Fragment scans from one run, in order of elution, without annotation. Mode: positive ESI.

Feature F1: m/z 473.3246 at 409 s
- 473.3217,999
- 397.3117,275
- 415.3229,175
- 400.4922,155
- 471.3045,137
- 365.4417,114
- 425.3275,111
- 314.1337,108
- 451.6691,108
- 330.0772,102
- 433.2984,91
- 341.1217,88
- 143.0354,85
- 171.1147,85
- 323.1042,82
- 163.0748,79
- 227.1933,79
- 95.0852,76
- 180.1146,76
- 309.2589,76
- 320.1806,76
- 359.1029,76
- 364.1183,73
- 259.1687,70
- 269.0569,70
- 471.1952,70
- 215.1834,67
- 238.9727,67
- 173.1306,64
- 274.0902,64
- 317.1395,64
- 426.3158,64
- 126.0900,61
- 159.1217,61
- 219.1451,61
- 319.1569,61

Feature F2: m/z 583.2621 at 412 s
- 184.0742,999
- 566.3241,503
- 583.2560,434
- 567.3278,243
- 104.1055,199
- 185.0787,110
- 568.2183,95
- 124.9993,84
- 328.0209,73
- 135.0356,62
- 348.0089,62
- 458.5542,62
- 493.0033,62
- 439.2333,60
- 495.3029,59
- 568.3420,59
- 159.1171,53
- 186.1177,53
- 480.1007,53
- 494.8964,53
- 206.9890,49
- 309.8478,49
- 316.1483,48
- 374.1344,48
- 492.0301,48
- 357.1783,46
- 410.2336,46
- 474.2621,46
- 272.9989,44
- 311.8547,44
- 313.1265,44
- 349.2885,44
- 568.3038,44
- 193.1110,42
- 229.0963,42
- 271.1324,42

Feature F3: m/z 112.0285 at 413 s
- 112.0293,999
- 93.0197,272
- 99.0199,102
- 84.0154,78
- 106.0276,78
- 100.9909,71
- 90.0224,62
- 107.0130,60
- 90.0146,51
- 98.0129,42

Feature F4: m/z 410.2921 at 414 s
- 410.2958,999
- 119.0895,102
- 189.1682,87
- 81.0667,81
- 369.2011,72
- 358.1006,70
- 135.0786,66
- 323.9943,65
- 149.0117,61
- 207.0431,61
- 83.0485,59
- 211.1553,59
- 372.2595,57
- 311.1445,55
- 357.2544,55
- 377.9904,52
- 190.9371,50
- 207.1276,50
- 255.0751,50
- 295.1972,50
- 310.1266,50
- 320.2927,50
- 116.0662,48
- 147.1227,48
- 259.0242,48
- 335.1152,48
- 364.2081,46
- 160.9718,44
- 241.0090,44
- 246.0165,44
- 276.9916,44
- 296.9591,44
- 351.2283,44
- 390.6826,44
- 95.0639,42
- 307.9738,42

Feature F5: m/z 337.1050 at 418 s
- 337.1031,999
- 335.2211,398
- 149.0130,195
- 307.1798,184
- 229.9774,140
- 335.1869,140
- 130.9985,118
- 311.1870,114
- 99.0793,111
- 247.0157,107
- 294.8940,107
- 259.0412,103
- 217.1673,100
- 248.2085,100
- 264.1639,100
- 318.1736,100
- 162.0589,96
- 152.0768,92
- 139.0388,88
- 254.2008,88
- 315.1441,88
- 317.2074,88
- 264.0796,85
- 273.1844,81
- 229.0776,77
- 273.9285,77
- 213.1260,74
- 261.0828,74
- 246.0399,70
- 255.0339,70
- 273.2213,70
- 173.0046,66
- 293.1757,66
- 263.0159,63
- 249.1019,44
- 291.8845,44

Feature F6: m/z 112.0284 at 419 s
- 112.0287,999
- 93.0210,456
- 94.0670,120
- 98.0254,90
- 84.0154,85
- 88.0180,85
- 97.0064,78
- 88.0045,70
- 98.9483,65
- 76.0062,58
- 98.0066,43

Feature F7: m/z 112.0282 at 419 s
- 112.0299,999
- 93.0181,221
- 110.0169,201
- 84.0153,149
- 97.0111,149
- 98.0066,118
- 99.0229,118
- 90.0076,77
- 88.0021,75
- 81.0099,41

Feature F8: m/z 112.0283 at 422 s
- 112.0284,999
- 93.0185,288
- 99.0208,110
- 84.0468,67
- 97.0113,67
- 97.0226,67
- 89.0036,56
- 100.0172,54
- 107.0104,50
- 98.0037,39
- 82.9809,35
- 93.1060,28
- 106.0317,28

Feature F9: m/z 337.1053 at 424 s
- 335.2200,999
- 337.1063,687
- 167.0242,138
- 246.1308,117
- 244.0251,103
- 325.1373,100
- 157.1113,92
- 256.1031,90
- 321.1625,90
- 298.1627,87
- 304.1735,87
- 289.1549,84
- 113.0591,79
- 159.1193,76
- 280.1050,76
- 131.0066,73
- 303.1498,68
- 222.9422,65
- 263.0034,65
- 289.0634,62
- 133.8789,57
- 222.9676,57
- 233.1535,57
- 234.1605,57
- 294.8845,57
- 141.1000,54
- 95.0820,49
- 325.1725,49
- 335.3337,49
- 192.9980,46
- 302.9379,46
- 321.1261,46
- 217.1550,43
- 221.1503,43
- 289.0934,43

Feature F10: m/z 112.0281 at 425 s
- 112.0267,999
- 93.0214,204
- 84.0173,192
- 98.0072,146
- 106.0284,123
- 110.0162,86
- 90.0160,69
- 103.0268,69
- 97.0074,62
- 109.0176,51
- 92.9421,46
- 106.0118,32
- 93.0946,28

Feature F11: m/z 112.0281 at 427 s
- 112.0282,999
- 99.0220,423
- 93.0211,258
- 96.0139,140
- 102.0333,131
- 75.0076,127
- 84.0150,110
- 97.0079,110
- 90.0142,102
- 98.0065,85

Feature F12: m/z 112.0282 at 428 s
- 112.0278,999
- 93.0218,159
- 99.0200,148
- 106.0181,97
- 90.0144,88
- 79.0192,86
- 89.0058,70
- 88.0246,60
- 83.9250,59
- 100.0130,52
- 102.0251,51
- 98.0099,48
- 97.0086,46
- 109.0196,46
- 94.0218,40
- 84.0161,29

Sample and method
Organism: Mus musculus
Instrument: maXis
Preparation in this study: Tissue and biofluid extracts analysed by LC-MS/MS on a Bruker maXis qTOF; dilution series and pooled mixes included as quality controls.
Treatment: poly I:C, no Streptococcus
Material: liver
Project: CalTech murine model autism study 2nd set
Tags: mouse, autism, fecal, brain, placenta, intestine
